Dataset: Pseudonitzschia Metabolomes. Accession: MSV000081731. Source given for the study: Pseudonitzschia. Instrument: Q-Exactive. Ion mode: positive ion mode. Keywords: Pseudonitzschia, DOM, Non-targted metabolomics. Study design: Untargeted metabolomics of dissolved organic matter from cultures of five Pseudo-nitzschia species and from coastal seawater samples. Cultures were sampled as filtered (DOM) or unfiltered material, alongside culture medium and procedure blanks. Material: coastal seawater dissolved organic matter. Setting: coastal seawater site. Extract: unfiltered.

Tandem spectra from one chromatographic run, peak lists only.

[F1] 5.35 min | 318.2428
81.0701=22
95.0855=30
105.0698=24
107.0855=32
109.0649=22
109.1012=22
119.0853=25
121.1012=24
159.1170=18
161.1324=25
165.0916=22
173.1327=46
201.1639=39
219.1378=18
221.1537=46
229.1957=66
241.1950=20
272.1282=19
289.2161=122
295.0775=15
295.1104=18
295.1467=18
300.1230=30
300.1610=19
300.1964=21
300.2310=17
301.2156=12
318.2423=1000

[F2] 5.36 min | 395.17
107.0857=297
109.0651=376
119.0859=291
121.0650=332
123.0807=289
145.1015=291
157.1013=326
183.1171=298
185.0957=327
225.1273=308
229.1231=355
243.1377=357
271.1324=293
285.1493=501
289.1439=293
303.1221=306
309.9091=299
313.1439=537
317.1389=379
331.1188=438
331.1587=593
341.1387=312
349.1238=325
349.1658=294
359.1496=644
377.1161=341
377.1605=737
395.1691=1000

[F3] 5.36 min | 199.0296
78.9972=43
97.0077=189
106.9920=421
125.0026=1000
130.0079=20
148.0186=33
158.0030=454
176.0135=283

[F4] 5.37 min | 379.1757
95.0495=175
107.0858=186
109.0650=240
135.0809=195
147.0807=181
157.1015=183
171.1173=227
173.0959=199
185.0965=187
187.1127=204
199.1120=220
241.1224=215
245.1161=182
255.1388=223
269.1544=199
273.1457=173
287.1284=176
287.1645=182
297.1491=315
301.1443=200
315.1237=293
315.1594=449
325.1437=203
333.1705=256
343.1552=379
361.1281=353
361.1664=530
379.1753=1000

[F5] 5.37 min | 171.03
78.9973=90
97.0077=765
102.0131=32
120.0237=451
130.0081=567
148.0187=1000

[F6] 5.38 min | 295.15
105.0703=160
107.0858=188
109.0650=183
119.0857=191
133.1014=187
135.0808=159
145.1015=186
147.0804=158
149.0964=155
151.0759=163
157.1018=151
159.1172=176
161.0968=190
171.1173=189
173.0967=143
175.0759=143
175.1123=145
189.0916=199
189.1274=184
203.1072=207
217.1214=165
231.1015=179
231.1381=260
249.1477=144
259.1332=260
277.1072=180
277.1436=365
295.1540=1000

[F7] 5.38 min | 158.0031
78.9972=105
97.0076=462
106.9919=492
125.0025=1000
148.0185=25

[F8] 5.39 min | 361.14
95.0492=33
109.0647=42
173.0968=35
178.0865=100
183.1170=37
185.1078=34
199.1261=48
200.0941=59
213.1026=60
227.1182=125
241.0968=36
255.1137=391
255.1384=37
269.1545=46
271.1087=42
273.1236=1000
283.1081=410
283.1400=53
297.1200=42
297.1545=57
301.1182=516
301.8813=41
315.1309=125
315.1615=33
333.1445=206
343.1212=109
343.1587=67
352.2395=54

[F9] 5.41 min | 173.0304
97.0077=27
99.0033=113
122.0193=653
132.0036=200
150.0143=1000
173.0301=30

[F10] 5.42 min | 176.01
78.9973=48
97.0077=260
106.9920=389
125.0026=1000
130.0080=27
148.0186=72
158.0031=226
166.0293=48
176.0136=152

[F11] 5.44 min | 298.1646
83.0494=26
83.0857=26
111.0445=22
123.0807=25
125.0963=102
153.0914=25
161.0598=24
179.0706=480
207.0656=48
217.1230=42
245.1176=416
263.1281=1000
281.1385=103
298.1660=47

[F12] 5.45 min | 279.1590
99.0442=141
101.0599=399
107.0858=120
109.0649=132
137.0600=358
145.1015=141
159.0811=111
159.1173=149
161.0963=112
163.0759=145
173.0966=139
175.1121=255
177.0908=159
187.1123=149
191.1068=111
193.1228=163
201.0911=133
201.1280=122
205.0862=113
215.1075=126
219.1375=132
233.1150=141
233.1524=130
243.1383=116
261.1112=141
261.1488=234
264.0262=153
279.1596=1000

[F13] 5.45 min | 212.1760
152.1436=427
170.1542=1000
212.1761=797

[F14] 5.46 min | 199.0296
78.9972=41
97.0077=185
106.9920=425
125.0026=1000
130.0079=21
148.0186=31
158.0031=464
176.0136=289

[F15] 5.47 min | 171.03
78.9973=97
97.0078=773
102.0131=34
120.0237=464
130.0081=560
148.0187=1000

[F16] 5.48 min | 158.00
78.9972=108
97.0076=452
106.9919=483
125.0025=1000
148.0185=24
158.0029=21

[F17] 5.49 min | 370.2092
81.0699=41
89.0600=119
109.0648=34
119.0852=25
123.0799=45
135.0801=41
145.1007=39
175.1118=37
181.0710=39
208.1197=1000
222.1335=49
243.1369=55
250.1286=46
271.1303=45
275.1266=39
289.1410=67
293.1361=50
307.1508=66
317.1364=96
317.1732=70
335.1123=33
335.1459=152
335.1841=51
347.0809=41
353.1194=42
353.1569=107
353.1960=26
370.2048=875

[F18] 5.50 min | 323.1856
109.0650=551
125.0601=378
133.1015=334
145.1015=326
147.0807=340
151.0759=443
157.1015=315
159.1171=334
161.0965=495
171.1173=330
173.0962=336
189.0915=1000
189.1278=375
203.1074=352
213.1282=320
217.1227=506
231.1377=404
245.1541=796
259.1336=646
263.1268=470
263.1642=465
277.1442=475
277.1800=313
287.1283=404
287.1644=319
305.1392=658
305.1753=962
323.1861=866

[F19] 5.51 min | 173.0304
97.0078=27
99.0034=109
122.0194=654
132.0037=205
150.0144=1000
173.0303=31

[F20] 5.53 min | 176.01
78.9972=45
97.0077=254
106.9920=378
125.0026=1000
130.0080=28
148.0186=75
158.0031=231
166.0292=51
176.0136=155

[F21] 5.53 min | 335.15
109.0649=162
119.0860=190
131.0858=173
135.0807=193
145.1013=167
147.0807=172
157.1015=209
173.0960=156
175.0755=214
183.1172=169
187.1121=182
201.1274=157
203.0709=166
215.1080=168
225.1285=167
229.1218=227
235.0966=178
243.1372=254
253.1226=148
271.1334=367
271.1690=161
275.1284=147
289.1438=329
299.1281=229
303.1318=176
317.1390=437
317.1754=241
335.1484=1000

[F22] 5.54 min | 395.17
83.0494=364
105.0700=367
109.0650=312
121.0652=298
131.0855=310
135.0806=369
145.1012=366
149.0964=345
157.1020=382
159.1166=308
161.0965=295
171.1170=315
187.1119=340
197.1325=311
199.1125=327
215.1078=422
243.1374=307
253.1237=353
257.1173=366
271.1328=351
285.1487=415
303.1584=333
313.1432=552
331.1543=665
349.1664=337
359.1498=740
377.1599=729
395.1666=1000

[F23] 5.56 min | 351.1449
93.0701=221
107.0858=228
109.0651=239
135.0808=226
145.1014=298
157.1014=250
159.1179=231
171.1171=353
187.1121=236
199.1124=235
203.1074=240
217.1223=304
227.1079=222
231.1380=259
241.1219=261
243.1378=242
245.1171=282
259.1337=327
269.1533=287
273.1128=251
287.1284=406
287.1645=276
305.1386=370
315.1227=286
315.1591=456
333.1335=588
333.1710=400
351.1426=1000

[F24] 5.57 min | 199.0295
78.9972=40
97.0077=183
106.9920=420
125.0025=1000
148.0186=32
158.0030=464
176.0135=286

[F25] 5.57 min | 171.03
78.9973=100
97.0077=777
102.0130=33
120.0237=465
130.0081=585
148.0187=1000

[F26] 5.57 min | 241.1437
81.0701=97
93.0701=93
95.0856=169
99.0442=140
105.0701=100
107.0857=1000
109.1014=91
119.0857=394
121.1013=322
123.0806=399
125.0963=869
135.1169=174
137.0964=187
145.1015=213
147.0807=269
159.1172=423
163.1121=839
165.0914=402
177.1278=388
181.0871=70
181.1226=444
187.1121=104
195.1380=95
205.1227=781
218.0770=85
222.9614=280
223.1333=640
241.1436=405

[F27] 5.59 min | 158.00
78.9972=110
97.0076=456
106.9919=478
125.0025=1000
148.0185=23
158.0029=21

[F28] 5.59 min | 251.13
89.0599=28
145.1014=21
166.9718=22
178.9715=315
191.1064=28
194.9664=51
205.1223=26
222.9615=1000
233.1170=37
240.9720=245
251.1265=71

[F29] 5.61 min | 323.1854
101.0599=357
105.0701=333
109.0650=372
119.0856=347
131.0705=418
151.0759=382
157.1014=366
159.1172=393
161.0963=387
171.1173=399
175.1117=363
189.0911=577
189.1273=363
199.1120=355
203.1064=404
207.1389=332
213.1278=359
217.1226=540
231.1384=398
245.1172=346
259.1332=608
263.1653=397
277.1436=461
287.1279=553
287.1645=369
305.1389=781
305.1748=1000
323.1846=861

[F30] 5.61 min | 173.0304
97.0077=29
99.0033=113
122.0193=651
132.0037=204
150.0143=1000
173.0302=33

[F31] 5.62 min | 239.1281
83.0858=181
85.0651=154
93.0700=173
105.0700=182
107.0858=280
109.0650=225
109.1014=186
111.0806=173
119.0857=199
125.0964=172
133.1013=228
137.0600=186
137.0963=178
147.0807=147
151.1124=163
161.0965=289
165.0914=1000
175.1120=223
179.0709=149
179.1069=426
181.0865=153
193.1226=293
197.0810=595
197.1175=186
203.1073=168
207.1018=203
221.1177=391
239.1275=591

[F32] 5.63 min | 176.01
78.9972=48
97.0077=258
106.9920=389
125.0026=1000
130.0080=27
148.0186=70
158.0031=231
166.0293=54
176.0136=154

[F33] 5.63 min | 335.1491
81.0701=147
107.0857=134
109.0649=150
119.0854=121
145.1013=121
157.1012=128
159.0806=108
159.1171=131
171.1167=126
173.0962=103
185.0961=108
187.1118=138
197.1327=109
201.0900=151
201.1277=108
215.1070=109
225.1286=115
229.1220=166
243.1383=180
261.1100=184
271.1337=188
275.1273=191
289.1439=242
299.1281=161
299.1641=131
317.1387=321
317.1761=183
335.1480=1000

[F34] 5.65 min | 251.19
89.0599=30
178.9714=302
194.9664=48
205.1221=22
222.9615=1000
233.1172=26
240.9718=241

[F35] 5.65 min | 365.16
107.0856=157
119.0858=211
145.1015=177
147.0806=159
151.0759=163
157.1015=209
159.1172=193
161.0963=208
171.1171=213
173.0966=152
185.1326=157
197.1325=156
199.1116=165
213.1271=189
231.1375=157
241.1230=255
255.1378=270
259.1324=189
273.1488=210
283.1328=235
287.1283=177
301.1432=469
319.1549=328
329.1387=387
329.1761=216
347.1491=537
347.1871=273
365.1590=1000

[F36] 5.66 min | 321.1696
107.0857=131
119.0857=134
131.0858=143
133.0651=126
145.1013=151
157.1014=131
159.0809=208
159.1170=142
161.0963=133
171.1169=158
173.0966=221
175.1121=256
187.1116=163
215.1431=133
219.1017=193
221.1164=145
229.1221=132
243.1383=134
257.1155=146
257.1534=239
261.1084=132
261.1474=149
265.1075=188
275.1629=130
285.1487=205
303.1229=228
303.1596=486
321.1693=1000

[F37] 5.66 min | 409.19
81.0703=474
83.0494=389
91.0543=348
95.0856=377
105.0701=397
107.0855=427
109.0649=347
119.0856=368
121.1015=348
123.0803=431
151.0755=406
157.1015=347
161.0963=399
171.1167=426
173.0969=351
185.1326=373
225.1283=329
257.1534=335
299.1635=348
327.1593=400
345.1356=512
345.1690=514
355.1539=327
363.1416=404
373.1660=637
391.1324=599
391.1785=491
409.1884=1000

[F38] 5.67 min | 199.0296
78.9972=39
97.0077=184
106.9920=423
125.0026=1000
130.0079=20
148.0186=34
158.0030=460
176.0135=282

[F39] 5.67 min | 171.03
78.9973=102
83.0493=28
97.0077=758
102.0131=36
111.0442=748
120.0237=456
125.0962=49
130.0081=567
148.0186=1000
153.0912=303

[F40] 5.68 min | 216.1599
85.0650=49
88.1123=116
152.1436=25
170.1543=1000
180.1387=28
198.1492=869
198.1863=31
198.2219=211

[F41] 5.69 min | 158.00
78.9972=109
97.0076=454
106.9919=490
125.0024=1000
148.0184=24
158.0029=21

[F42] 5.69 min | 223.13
107.0856=35
121.1013=22
125.0599=22
150.9764=27
163.1120=77
166.9714=72
167.0706=44
176.9809=85
177.0910=21
178.9714=1000
181.1224=21
184.9818=21
194.9663=169
196.9819=43
199.9969=78
205.1227=51
223.1329=77

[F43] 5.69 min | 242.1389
75.0444=366
93.0702=21
97.0285=54
105.0700=43
107.0734=31
107.0856=61
109.0650=23
122.0966=116
123.0807=37
132.0812=34
133.0648=45
135.0681=33
136.0755=24
147.0805=31
148.0759=28
150.0916=403
160.0759=34
161.0601=38
163.0632=33
165.0914=37
167.0706=34
176.1071=27
178.0866=1000
210.1129=106
219.0812=27
225.1127=101
242.1388=271

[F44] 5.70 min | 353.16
105.0705=266
109.0648=341
119.0855=275
121.1016=312
123.0806=414
135.0802=263
145.1018=345
151.0759=271
157.1017=328
159.1173=289
161.0965=277
165.0918=318
173.0966=333
175.1128=262
187.1125=403
201.1274=301
229.1221=391
243.1385=484
247.1325=274
261.1477=303
271.1333=469
275.1282=266
289.1436=602
307.1547=288
317.1386=617
335.1100=263
335.1494=681
353.1585=1000

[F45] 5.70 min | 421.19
81.0702=606
86.0968=674
93.0699=547
95.0494=643
95.0857=533
105.0700=626
107.0857=603
109.0651=713
121.1013=529
135.0809=520
143.0856=522
145.1011=511
157.1018=572
159.0806=531
159.1174=543
163.0757=524
177.0913=601
183.1172=643
199.1123=557
311.1642=727
329.1759=521
339.1609=774
357.1712=770
375.1415=706
375.1814=583
385.1660=912
403.1294=772
403.1779=1000

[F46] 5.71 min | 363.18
93.0701=122
105.0700=136
107.0859=115
109.0648=128
119.0858=143
133.1017=114
151.0755=112
157.1013=160
159.1171=117
171.1171=134
194.9665=170
197.1330=114
208.9826=213
253.1222=120
257.1166=137
257.1544=120
271.1319=120
271.1685=115
281.1533=128
285.1490=117
299.1281=146
299.1642=200
317.1392=177
317.1764=154
327.1599=203
345.1339=228
345.1715=365
363.1804=1000

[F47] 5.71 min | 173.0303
97.0077=29
99.0033=117
122.0194=654
132.0037=209
150.0143=1000
173.0302=33

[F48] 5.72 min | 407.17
81.0703=171
93.0700=152
107.0858=166
109.0649=191
119.0859=234
123.0805=192
135.0805=180
147.0809=206
157.1013=204
159.1170=158
183.1174=162
187.1120=181
201.0920=166
215.1075=163
237.1277=178
283.1327=247
297.1488=232
301.1436=162
315.1590=259
325.1433=208
329.1402=176
343.1547=351
361.1270=239
361.1649=269
371.1473=294
389.1597=422
389.1999=158
407.1673=1000

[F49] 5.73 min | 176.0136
78.9973=50
97.0077=254
106.9921=383
125.0026=1000
130.0080=26
148.0187=74
158.0031=228
166.0293=58
176.0136=158

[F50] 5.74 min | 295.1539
95.0492=95
107.0858=117
109.0652=106
119.0857=111
121.0650=91
133.1016=110
135.0808=88
145.1012=91
147.0807=99
149.0963=86
151.0755=89
161.0963=129
171.1173=100
175.1120=124
177.0912=85
179.1069=102
189.0917=122
189.1274=115
203.1067=112
207.1017=94
217.1223=128
231.1382=185
249.1489=125
259.1332=135
263.1240=90
277.1063=97
277.1437=234
295.1518=1000

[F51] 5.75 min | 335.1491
95.0495=109
109.0650=136
119.0858=120
123.0804=110
143.0854=112
145.1011=121
157.1018=141
159.1171=124
161.0965=122
180.9870=180
187.1117=147
197.1328=119
198.9984=122
199.1492=109
201.1273=115
211.1123=109
215.1073=107
225.1287=129
229.1227=151
243.1387=198
271.1332=265
289.1440=304
299.1283=152
299.1643=144
303.1307=149
317.1387=388
317.1765=174
335.1481=1000
